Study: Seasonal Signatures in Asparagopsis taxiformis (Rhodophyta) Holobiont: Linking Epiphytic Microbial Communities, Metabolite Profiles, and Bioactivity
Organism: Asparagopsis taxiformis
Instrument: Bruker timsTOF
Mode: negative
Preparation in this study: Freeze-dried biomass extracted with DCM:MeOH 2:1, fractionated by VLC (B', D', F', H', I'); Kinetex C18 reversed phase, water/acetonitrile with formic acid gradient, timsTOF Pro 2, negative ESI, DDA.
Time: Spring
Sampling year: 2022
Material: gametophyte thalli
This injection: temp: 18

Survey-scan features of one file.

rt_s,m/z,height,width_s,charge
663,527.2696,2.3e3,11,-
663,774.6359,1.6e3,35,-
663,198.8396,1.5e3,18,-
663,123.9021,1.4e3,23,-
663,290.7758,1.4e3,11,-
664,485.2707,5.0e3,73,1
664,101.9337,4.0e3,72,-
664,288.7790,4.0e3,39,-
664,761.5744,3.4e3,46,-
664,443.3538,2.4e3,7,-
664,692.5793,2.0e3,71,-
664,535.3023,1.9e3,11,-
664,101.9242,1.9e3,22,-
664,537.2987,1.6e3,11,-
666,831.6750,7.0e3,90,1
666,100.9265,6.4e3,38,-
666,589.1856,6.4e3,14,1
666,759.5089,5.8e3,31,1
666,609.2346,5.8e3,12,1
666,141.0171,4.7e3,51,-
666,553.2086,4.0e3,14,-
666,607.2365,3.8e3,10,-
666,613.2301,3.4e3,14,-
666,262.8389,3.0e3,6,-
666,127.0015,2.9e3,76,-
666,365.2187,2.8e3,73,-
666,735.5277,2.4e3,73,-
666,669.3005,2.1e3,16,-
666,455.2718,2.1e3,78,-
666,551.2085,1.8e3,11,-
666,260.8410,1.8e3,9,-
666,805.5040,1.5e3,14,-
666,815.5875,1.5e3,16,-
666,619.2629,1.3e3,10,-
666,753.5490,1.2e3,10,-
667,711.4211,4.6e3,7,-
667,599.2170,4.2e3,16,-
667,353.3433,3.3e3,13,-
667,575.4325,2.2e3,9,-
667,555.2088,2.2e3,13,-
667,688.4998,2.1e3,18,-
667,607.4572,2.0e3,22,-
667,615.2294,1.9e3,10,-
667,302.9874,1.8e3,6,-
667,410.4083,1.7e3,19,-
667,597.2156,1.7e3,13,-
667,665.5368,1.7e3,25,-
667,341.1748,1.3e3,12,-
667,689.4762,1.2e3,8,-
669,564.3441,6.3e3,6,-
669,850.5058,3.0e3,29,1
669,864.5221,2.7e3,41,1
669,587.1889,2.6e3,12,-
669,659.4289,2.4e3,7,-
669,719.4521,2.0e3,10,-
669,842.4779,1.5e3,17,-
669,688.9488,1.3e3,10,-
670,158.9393,6.2e3,42,-
670,441.0473,4.5e3,6,-
670,575.1878,3.3e3,16,-
670,759.6179,2.9e3,73,1
670,761.5123,1.7e3,21,-
670,292.8919,1.5e3,16,-
670,244.8283,1.4e3,20,-
670,294.1800,1.4e3,13,-
670,325.1852,1.3e3,12,-
671,364.3225,6.7e3,5,-
671,587.2142,4.7e3,15,1
671,799.5580,2.7e3,17,1
671,539.2109,2.4e3,15,-
671,581.4345,2.3e3,43,-
671,789.5291,1.9e3,14,-
671,721.5488,1.9e3,41,-
671,581.1817,1.4e3,8,-
671,688.2628,1.4e3,14,-
671,791.5362,1.3e3,13,-
673,409.4053,5.6e3,25,-
673,541.2094,5.1e3,14,1
673,601.2294,4.5e3,13,1
673,840.4779,3.7e3,31,1
673,709.4087,3.0e3,10,-
673,813.5724,2.9e3,18,1
673,439.3584,2.8e3,6,-
673,585.2169,2.7e3,13,-
673,804.5003,2.7e3,41,-
673,433.2638,1.6e3,20,-
673,469.2288,1.4e3,17,-
674,481.3331,6.3e3,7,-
674,689.1433,2.3e3,19,-
674,326.2709,2.3e3,8,-
674,585.1244,2.1e3,6,-
674,325.3114,2.0e3,41,-
675,672.2737,6.0e3,8,1
675,691.1412,4.8e3,16,1
675,727.1172,4.7e3,13,-
675,729.1152,4.7e3,13,1
675,641.4638,2.2e3,12,-
675,739.1416,2.0e3,12,-
675,695.1373,1.7e3,12,-
675,130.9926,1.4e3,12,-
675,200.9863,1.3e3,7,-
675,666.3034,1.3e3,6,-
677,640.3021,5.5e3,10,1
677,476.2763,3.6e3,12,-
677,496.2824,3.3e3,10,-
677,519.3268,3.3e3,7,-
677,725.1200,1.6e3,7,-
678,405.0370,2.4e3,8,-
678,737.1451,2.3e3,12,-
678,391.0215,2.0e3,9,-
678,556.3023,1.9e3,9,-
678,214.8598,1.3e3,12,-
680,379.3217,1.5e3,5,-
681,363.3266,1.5e3,7,-
686,497.3402,3.0e3,7,-
690,234.9210,1.9e3,29,-
691,239.9116,1.9e3,25,-
692,237.9159,2.1e3,28,-
692,376.8566,1.7e3,8,-
693,240.9082,4.2e3,25,-
693,378.8520,2.0e3,14,-
695,380.8482,1.7e3,12,-
696,318.8854,7.0e3,18,1
696,838.5604,2.1e3,27,-
696,174.9539,2.0e3,16,-
696,176.8845,2.0e3,23,-
696,120.9227,1.2e3,10,-
698,284.2598,1.9e3,16,-
698,156.9434,1.8e3,15,-
699,176.9496,3.4e3,27,-
699,411.2572,2.0e3,24,-
699,440.8141,1.6e3,10,-
700,201.8931,6.6e3,16,-
700,119.9245,5.8e3,11,-
700,174.8874,5.1e3,21,-
700,382.8430,3.4e3,12,-
700,300.8750,3.2e3,18,-
700,298.8794,3.0e3,19,-
700,322.8769,2.8e3,10,-
700,438.8177,2.4e3,17,-
700,123.9691,2.3e3,7,-
700,262.8876,1.8e3,6,-
700,305.0316,1.6e3,6,-
700,124.9665,1.5e3,6,-
700,199.8512,1.4e3,9,-
700,338.7614,1.4e3,10,-
702,100.9679,4.4e3,17,-
702,384.8382,3.4e3,11,-
702,420.9720,3.0e3,17,-
702,202.8911,2.8e3,13,-
702,500.7797,2.4e3,10,-
702,160.9349,2.4e3,16,-
703,360.8395,5.7e3,12,-
703,511.1822,5.2e3,13,1
703,418.8108,4.7e3,16,1
703,217.8543,2.9e3,44,-
703,280.8677,2.3e3,16,-
703,242.9039,2.3e3,15,-
703,340.8332,2.1e3,8,-
703,502.7763,1.6e3,6,-
703,214.8595,1.4e3,9,-
703,100.9261,1.4e3,22,-
705,180.9408,6.6e3,18,-
705,436.8210,3.0e3,23,-
705,178.8445,3.0e3,14,-
705,358.8444,2.0e3,18,-
706,137.8919,5.0e3,25,-
706,416.8149,4.8e3,19,-
706,279.8710,2.8e3,19,-
706,356.8486,2.7e3,31,-
706,199.8974,1.9e3,38,-
707,256.8469,4.7e3,21,-
707,180.8422,3.0e3,11,-
707,294.8314,1.6e3,8,-
708,196.8694,3.0e3,21,-
708,691.2873,1.8e3,21,-
708,138.8902,1.4e3,15,-
709,188.9054,1.2e3,5,-
710,354.8540,4.0e3,21,-
711,274.8801,5.0e3,20,-
711,302.8341,1.6e3,9,-
712,352.8607,5.6e3,20,-
712,134.9734,1.6e3,13,-
712,410.8224,1.3e3,8,-
713,116.9724,1.8e3,18,-
715,286.8912,3.8e3,22,-
715,119.9471,1.5e3,7,-
716,342.8266,1.6e3,9,-
717,246.8984,4.2e3,21,-
717,180.9268,2.3e3,27,-
717,458.8274,1.8e3,41,-
718,118.9518,1.9e3,38,-
718,498.8194,1.5e3,19,-
718,408.7981,1.4e3,4,-
718,248.8953,1.3e3,10,-
719,429.2136,2.6e3,15,-
720,236.8704,2.2e3,15,-
720,340.7988,1.9e3,10,-
720,475.1791,1.7e3,8,-
721,240.8711,5.5e3,18,-
